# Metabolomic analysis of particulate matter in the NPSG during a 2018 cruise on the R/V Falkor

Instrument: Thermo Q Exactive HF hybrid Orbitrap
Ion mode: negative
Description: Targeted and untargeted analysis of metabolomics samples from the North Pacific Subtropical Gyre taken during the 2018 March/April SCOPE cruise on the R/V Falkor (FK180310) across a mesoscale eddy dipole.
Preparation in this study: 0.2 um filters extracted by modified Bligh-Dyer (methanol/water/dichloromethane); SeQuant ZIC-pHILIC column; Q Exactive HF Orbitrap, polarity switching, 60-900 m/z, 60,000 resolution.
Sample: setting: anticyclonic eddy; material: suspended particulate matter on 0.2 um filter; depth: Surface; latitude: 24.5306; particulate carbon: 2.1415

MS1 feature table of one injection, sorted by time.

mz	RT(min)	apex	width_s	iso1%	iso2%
115.075	18.26	3.5e5	128	-	-
116.024	18.26	2.0e5	19	-	-
139.050	18.26	1.1e5	10	-	-
179.057	18.26	1.1e5	6	-	-
65.013	18.27	6.8e5	13	-	-
162.067	18.27	3.7e5	9	-	-
110.035	18.27	3.7e5	14	-	-
108.019	18.27	3.4e5	7	-	-
84.008	18.27	1.8e5	23	-	-
61.009	18.27	1.8e5	33	-	-
94.029	18.27	1.6e5	6	-	-
135.055	18.27	1.5e5	16	-	-
113.035	18.27	1.4e5	25	-	-
60.974	18.27	1.4e5	23	-	-
120.019	18.27	1.4e5	10	-	-
154.061	18.27	8.3e4	9	-	-
163.062	18.29	6.7e5	22	-	-
171.067	18.29	5.1e5	22	-	-
186.078	18.29	3.8e5	8	-	-
177.077	18.29	3.5e5	21	-	-
173.082	18.29	2.1e5	12	-	-
61.010	18.29	1.6e5	27	-	-
133.059	18.29	1.3e5	14	-	-
188.057	18.29	1.1e5	6	-	-
137.046	18.29	1.0e5	16	-	-
108.044	18.29	1.0e5	6	-	-
127.039	18.35	1.5e5	54	-	-
94.992	18.35	1.0e5	8	-	-
173.977	18.35	9.8e4	11	-	-
134.960	18.37	8.5e4	8	-	-
130.040	18.38	6.7e5	5	-	-
171.067	18.38	5.8e5	4	-	-
133.051	18.38	5.2e5	6	-	-
187.062	18.38	3.3e5	5	-	-
160.051	18.38	3.3e5	6	-	-
144.056	18.38	3.2e5	4	-	-
201.077	18.38	2.4e5	9	-	-
198.078	18.38	1.9e5	41	-	-
123.019	18.38	1.6e5	7	-	-
119.060	18.38	1.3e5	7	-	-
174.066	18.38	1.1e5	9	-	-
157.015	18.41	1.1e5	27	-	-
259.119	18.41	9.5e4	13	-	-
174.940	18.43	1.5e5	14	-	-
166.054	18.43	1.2e5	6	-	-
272.925	18.44	8.0e4	8	-	-
117.018	18.46	1.2e5	22	-	-
135.982	18.46	9.0e4	11	-	-
129.018	18.46	8.9e4	16	-	-
60.870	18.47	5.4e5	10	-	-
60.974	18.50	1.6e5	29	-	-
190.073	18.50	1.2e5	6	-	-
228.089	18.50	1.1e5	4	-	-
92.959	18.50	9.0e4	22	-	-
61.004	18.52	1.4e5	15	-	-
61.002	18.55	4.6e5	11	-	-
87.019	18.56	1.4e5	23	-	-
69.008	18.58	1.6e5	7	-	-
116.933	18.59	1.3e5	46	-	-
249.970	18.59	1.2e5	11	-	-
60.978	18.61	1.1e5	6	-	-
143.070	18.61	1.0e5	8	-	-
61.009	18.62	1.6e5	13	-	-
129.091	18.62	1.2e5	16	-	-
134.960	18.62	1.1e5	18	-	-
60.974	18.66	1.4e5	12	-	-
60.967	18.67	4.2e5	14	-	-
150.959	18.67	1.8e5	65	-	-
214.933	18.67	1.3e5	24	-	-
107.037	18.67	1.2e5	22	-	-
174.067	18.67	1.1e5	10	-	-
124.051	18.69	3.6e5	5	-	-
110.043	18.69	1.8e5	28	-	-
84.008	18.69	1.4e5	15	-	-
151.050	18.69	9.9e4	15	-	-
125.899	18.70	1.1e5	20	-	-
213.149	18.70	8.6e4	8	-	-
61.017	18.72	5.6e5	10	-	-
142.962	18.72	3.5e5	5	-	-
144.975	18.72	3.3e5	6	-	-
96.056	18.72	1.9e5	16	-	-
150.030	18.72	1.6e5	11	-	-
188.954	18.72	1.4e5	24	-	-
193.073	18.72	1.2e5	11	-	-
173.977	18.72	1.2e5	9	-	-
272.924	18.72	1.2e5	17	-	-
203.093	18.72	9.3e4	6	-	-
63.999	18.73	1.2e5	8	-	-
94.029	18.75	2.0e5	13	-	-
95.979	18.75	9.1e4	9	-	-
60.957	18.76	2.2e5	11	-	-
61.009	18.76	1.7e5	8	-	-
277.130	18.76	1.5e5	41	-	-
61.009	18.81	1.7e5	24	-	-
84.008	18.81	1.7e5	64	-	-
117.019	18.81	1.3e5	13	-	-
171.138	18.81	8.0e4	19	-	-
95.024	18.82	6.7e5	9	-	-
60.870	18.82	5.9e5	5	-	-
108.019	18.82	5.5e5	7	-	-
82.040	18.82	5.4e5	9	-	-
98.024	18.82	5.3e5	8	-	-
138.066	18.82	4.0e5	7	-	-
111.055	18.82	3.6e5	18	-	-
152.046	18.82	2.8e5	9	-	-
69.008	18.82	2.7e5	13	-	-
140.046	18.82	2.3e5	15	-	-
96.008	18.82	2.3e5	10	-	-
67.029	18.82	2.2e5	21	-	-
98.035	18.82	2.1e5	6	-	-
135.030	18.82	1.9e5	11	-	-
94.004	18.82	1.8e5	8	-	-
127.050	18.82	1.7e5	11	-	-
108.039	18.82	1.3e5	25	-	-
188.057	18.82	1.3e5	23	-	-
104.024	18.82	1.3e5	8	-	-
182.056	18.82	1.1e5	7	-	-
110.024	18.82	1.1e5	17	-	-
112.039	18.85	9.6e4	16	-	-
184.062	18.87	1.3e5	17	-	-
147.030	18.87	7.8e4	12	-	-
121.051	18.88	6.1e5	21	-	-
123.055	18.88	4.9e5	13	-	-
186.078	18.88	3.7e5	5	-	-
147.067	18.88	3.6e5	5	-	-
189.078	18.88	3.5e5	5	-	-
173.046	18.88	2.5e5	15	-	-
179.057	18.88	1.4e5	15	-	-
203.057	18.88	1.1e5	9	-	-
259.119	18.88	1.0e5	22	-	-
160.979	18.88	7.9e4	8	-	-
120.056	18.90	6.9e5	13	-	-
130.040	18.90	5.9e5	7	-	-
131.035	18.90	5.8e5	12	-	-
118.040	18.90	5.5e5	20	-	-
60.870	18.90	4.9e5	9	-	-
171.067	18.90	4.4e5	7	-	-
159.067	18.90	4.3e5	16	-	-
90.009	18.90	4.1e5	4	-	-
119.024	18.90	4.0e5	4	-	-
162.067	18.90	3.6e5	11	-	-
202.073	18.90	2.6e5	19	-	-
146.071	18.90	2.5e5	27	-	-
89.013	18.90	2.2e5	7	-	-
191.057	18.90	1.7e5	34	-	-
173.083	18.90	1.7e5	5	-	-
178.061	18.90	1.6e5	25	-	-
228.089	18.90	1.4e5	19	-	-
193.073	18.90	1.3e5	9	-	-
191.093	18.91	1.6e5	9	-	-
142.040	18.91	1.2e5	7	-	-
156.056	18.91	1.1e5	5	-	-
157.015	18.93	9.7e4	26	-	-
117.019	18.95	1.2e5	34	-	-
85.028	18.95	1.1e5	15	-	-
346.873	18.96	1.0e5	6	-	-
213.073	18.96	9.9e4	19	-	-
102.988	18.98	3.2e5	168	-	-
60.974	18.98	1.9e5	6	-	-
134.071	18.98	1.4e5	24	-	-
214.933	18.98	1.4e5	9	-	-
103.039	18.98	9.6e4	12	-	-
348.869	18.98	8.7e4	9	-	-
87.019	18.98	8.5e4	11	-	-
265.910	18.99	1.3e5	15	-	-
128.034	18.99	9.4e4	28	-	-
127.039	19.01	1.2e5	44	-	-
105.959	19.01	1.0e5	15	-	-
66.009	19.02	6.2e5	8	-	-
99.019	19.02	3.5e5	7	-	-
339.905	19.02	1.4e5	31	-	-
184.938	19.02	8.5e4	7	-	-
219.088	19.02	8.2e4	16	-	-
227.351	19.04	1.8e5	41	-	-
133.984	19.05	4.5e5	34	-	-
192.972	19.05	1.4e5	37	-	-
135.970	19.05	1.1e5	42	-	-
116.927	19.05	9.7e4	7	-	-
60.974	19.07	1.5e5	10	-	-
249.970	19.07	1.4e5	27	-	-
94.992	19.07	1.2e5	6	-	-
95.979	19.07	1.1e5	18	-	-
129.055	19.08	1.8e5	21	-	-
61.004	19.10	1.5e5	6	-	-
101.023	19.10	1.1e5	45	-	-
155.999	19.10	9.6e4	6	-	-
61.027	19.11	2.5e5	23	-	-
149.962	19.11	1.0e5	12	-	-
89.023	19.13	1.5e5	16	-	-
100.003	19.13	8.3e4	10	-	-
60.957	19.14	2.0e5	21	-	-
60.870	19.16	4.7e5	10	-	-
150.959	19.16	1.7e5	17	-	-
198.956	19.17	1.5e5	48	-	-
171.138	19.17	1.0e5	13	-	-
139.050	19.19	2.0e5	27	-	-
164.082	19.19	1.5e5	17	-	-
104.024	19.19	1.2e5	16	-	-
173.977	19.19	1.2e5	19	-	-
92.959	19.19	1.0e5	15	-	-
203.057	19.19	1.0e5	10	-	-
128.034	19.19	9.1e4	11	-	-
60.974	19.22	2.0e5	12	-	-
61.009	19.22	1.7e5	12	-	-
183.067	19.24	1.3e5	21	-	-
184.938	19.24	9.9e4	6	-	-
61.027	19.25	2.7e5	28	-	-
225.089	19.25	1.3e5	8	-	-
149.962	19.25	1.2e5	7	-	-
97.065	19.25	9.8e4	10	-	-
248.922	19.25	9.8e4	8	-	-
121.040	19.27	4.6e5	21	-	-
108.019	19.27	4.1e5	12	-	-
125.035	19.27	3.3e5	8	-	-
61.009	19.27	1.7e5	16	-	-
134.071	19.27	1.3e5	22	-	-
189.078	19.28	4.0e5	8	-	-
146.071	19.28	3.1e5	16	-	-
190.073	19.28	2.2e5	8	-	-
135.055	19.28	2.1e5	11	-	-
185.082	19.28	1.8e5	11	-	-
184.062	19.28	1.8e5	25	-	-
203.093	19.28	1.7e5	30	-	-
188.057	19.28	1.5e5	11	-	-
227.349	19.28	1.4e5	16	-	-
210.078	19.28	1.3e5	10	-	-
193.073	19.28	1.3e5	8	-	-
119.060	19.28	1.3e5	6	-	-
110.024	19.28	1.1e5	14	-	-
60.870	19.30	5.2e5	4	-	-
130.040	19.31	6.8e5	16	-	-
163.062	19.31	6.8e5	16	-	-
157.051	19.31	6.4e5	8	-	-
133.051	19.31	5.9e5	16	-	-
61.017	19.31	5.3e5	7	-	-
159.067	19.31	5.3e5	16	-	-
175.062	19.31	5.2e5	8	-	-
90.009	19.31	4.6e5	7	-	-
149.046	19.31	3.2e5	8	-	-
133.040	19.31	3.0e5	10	-	-
150.030	19.31	2.5e5	16	-	-
201.077	19.31	2.1e5	16	-	-
173.082	19.31	1.9e5	23	-	-
174.067	19.31	1.8e5	6	-	-
191.057	19.31	1.8e5	9	-	-
165.077	19.31	1.5e5	15	-	-
142.040	19.31	1.1e5	7	-	-
135.067	19.31	1.1e5	12	-	-
112.039	19.31	1.0e5	9	-	-
94.992	19.31	9.5e4	10	-	-
204.089	19.31	9.3e4	12	-	-
199.062	19.31	7.9e4	9	-	-
110.035	19.33	4.9e5	15	-	-
96.969	19.33	3.6e5	47	-	-
111.019	19.33	2.6e5	17	-	-
198.078	19.33	2.6e5	5	-	-
60.967	19.33	2.4e5	21	-	-
172.062	19.33	2.1e5	10	-	-
96.008	19.33	2.0e5	18	-	-
127.050	19.33	1.7e5	16	-	-
179.057	19.33	1.6e5	7	-	-
178.062	19.33	1.6e5	18	-	-
108.038	19.33	1.4e5	13	-	-
151.050	19.33	1.2e5	10	-	-
149.035	19.33	1.1e5	9	-	-
135.944	19.34	2.3e5	40	-	-
146.054	19.36	1.0e5	8	-	-
92.032	19.36	1.0e5	12	-	-
87.019	19.36	8.8e4	13	-	-
60.870	19.37	4.7e5	6	-	-
76.987	19.39	1.3e5	11	-	-
188.954	19.40	1.8e5	13	-	-
173.977	19.40	1.7e5	15	-	-
172.976	19.42	4.6e5	38	-	-
174.974	19.42	1.6e5	14	-	-
214.933	19.42	1.5e5	21	-	-
69.008	19.43	1.8e5	16	-	-
339.905	19.43	9.8e4	11	-	-
227.354	19.45	1.9e5	20	-	-
129.091	19.45	1.2e5	34	-	-
156.056	19.45	1.1e5	17	-	-
90.009	19.46	3.9e5	4	-	-
215.093	19.46	1.4e5	18	-	-
238.949	19.48	3.9e5	16	26	30
264.928	19.48	8.1e4	5	-	-
204.913	19.50	1.4e5	10	-	-
95.979	19.50	1.0e5	10	-	-
304.921	19.51	2.3e5	18	-	-
206.937	19.53	4.2e5	18	-	-
280.906	19.53	1.8e5	22	-	-
60.975	19.53	1.8e5	15	-	-
137.940	19.53	1.1e5	33	-	-
182.955	19.54	7.0e5	40	-	-
213.073	19.54	9.6e4	20	-	-
61.017	19.55	5.7e5	5	-	-
114.985	19.55	3.0e5	26	-	-
239.923	19.55	2.8e5	34	-	-
116.933	19.55	1.3e5	12	-	-
370.893	19.55	1.3e5	10	-	-
248.934	19.55	9.8e4	4	-	-
142.962	19.57	5.7e5	24	-	-
353.877	19.57	1.5e5	9	-	-
61.115	19.58	7.0e5	20	-	-
292.906	19.58	3.6e5	12	-	-
196.935	19.60	3.1e5	31	-	-
94.913	19.60	2.0e5	16	-	-
277.130	19.60	1.4e5	14	-	-
333.880	19.61	1.4e5	14	-	-
61.017	19.63	3.1e5	11	-	-
108.019	19.64	6.2e5	6	-	-
95.024	19.64	6.1e5	10	-	-
110.035	19.64	6.0e5	5	-	-
69.008	19.64	3.8e5	9	-	-
99.019	19.64	3.1e5	25	-	-
76.987	19.64	3.0e5	8	-	-
166.061	19.64	2.8e5	12	-	-
114.019	19.64	2.7e5	19	-	-
67.029	19.64	2.5e5	7	-	-
123.019	19.64	2.4e5	13	-	-
134.071	19.64	2.1e5	24	-	-
76.003	19.64	1.9e5	10	-	-
110.043	19.64	1.9e5	45	-	-
98.035	19.64	1.6e5	20	-	-
366.385	19.64	1.4e5	9	-	-
160.062	19.64	1.4e5	11	-	-
398.870	19.66	5.0e5	8	-	-
208.953	19.66	3.1e5	5	-	-
227.351	19.66	2.4e5	8	-	-
379.875	19.66	2.4e5	27	-	-
113.035	19.66	2.0e5	8	-	-
392.887	19.66	1.7e5	14	-	-
65.997	19.67	6.4e5	6	-	-
98.024	19.67	4.7e5	18	-	-
345.888	19.67	3.8e5	22	-	-
75.008	19.67	2.5e5	24	-	-
220.950	19.67	2.5e5	48	-	-
96.008	19.67	2.2e5	13	-	-
99.044	19.67	1.8e5	33	-	-
270.917	19.67	1.6e5	9	-	-
230.924	19.69	2.2e5	13	-	-
300.894	19.69	1.8e5	10	-	-
377.881	19.69	1.3e5	10	-	-
248.895	19.69	1.0e5	7	-	-
173.046	19.72	3.3e5	6	-	-
198.078	19.72	3.2e5	13	-	-
133.040	19.72	3.1e5	12	-	-
135.055	19.72	3.0e5	20	-	-
190.073	19.72	3.0e5	14	-	-
144.056	19.72	2.8e5	19	-	-
146.035	19.72	2.8e5	28	-	-
216.089	19.72	2.7e5	24	-	-
174.067	19.72	2.1e5	14	-	-
191.057	19.72	2.0e5	13	-	-
248.934	19.72	1.7e5	6	-	-
138.030	19.72	1.7e5	24	-	-
177.947	19.72	1.6e5	13	-	-
203.093	19.72	1.6e5	13	-	-
484.836	19.73	4.1e5	17	-	-
247.912	19.73	1.7e5	21	-	-
157.051	19.75	5.7e5	5	-	-
90.009	19.75	4.5e5	17	-	-
186.078	19.75	4.3e5	21	-	-
239.930	19.75	4.0e5	5	-	-
189.078	19.75	3.6e5	13	-	-
147.067	19.75	3.6e5	9	-	-
161.046	19.75	2.9e5	22	-	-
187.062	19.75	2.9e5	25	-	-
116.024	19.75	2.3e5	14	-	-
135.019	19.75	1.6e5	9	-	-
179.057	19.75	1.5e5	15	-	-
89.023	19.75	1.3e5	25	-	-
98.966	19.75	9.8e4	6	-	-
107.024	19.77	6.6e5	5	-	-
247.931	19.77	6.2e5	44	-	-
125.035	19.77	5.0e5	5	-	-
159.067	19.77	4.8e5	14	-	-
97.040	19.77	4.0e5	11	-	-
138.066	19.77	3.2e5	8	-	-
164.046	19.77	3.0e5	17	-	-
259.920	19.77	2.9e5	33	-	-
140.046	19.77	2.4e5	17	-	-
172.062	19.77	2.3e5	20	-	-
173.083	19.77	2.2e5	23	-	-
108.056	19.77	1.8e5	21	-	-
94.029	19.77	1.8e5	28	-	-
459.860	19.77	1.7e5	13	-	-
165.077	19.77	1.3e5	6	-	-
161.082	19.77	1.2e5	16	-	-
394.851	19.78	6.8e5	39	-	-
590.804	19.78	4.8e5	11	-	-
288.920	19.78	3.3e5	8	-	-
246.898	19.78	3.3e5	26	-	-
365.884	19.78	3.0e5	14	-	-
270.917	19.78	2.3e5	7	-	-
343.897	19.78	1.8e5	11	-	-
61.027	19.78	1.7e5	8	-	-
61.005	19.78	1.5e5	9	-	-
564.823	19.78	1.5e5	24	-	-
286.891	19.80	3.5e5	24	-	-
500.817	19.80	3.1e5	36	-	-
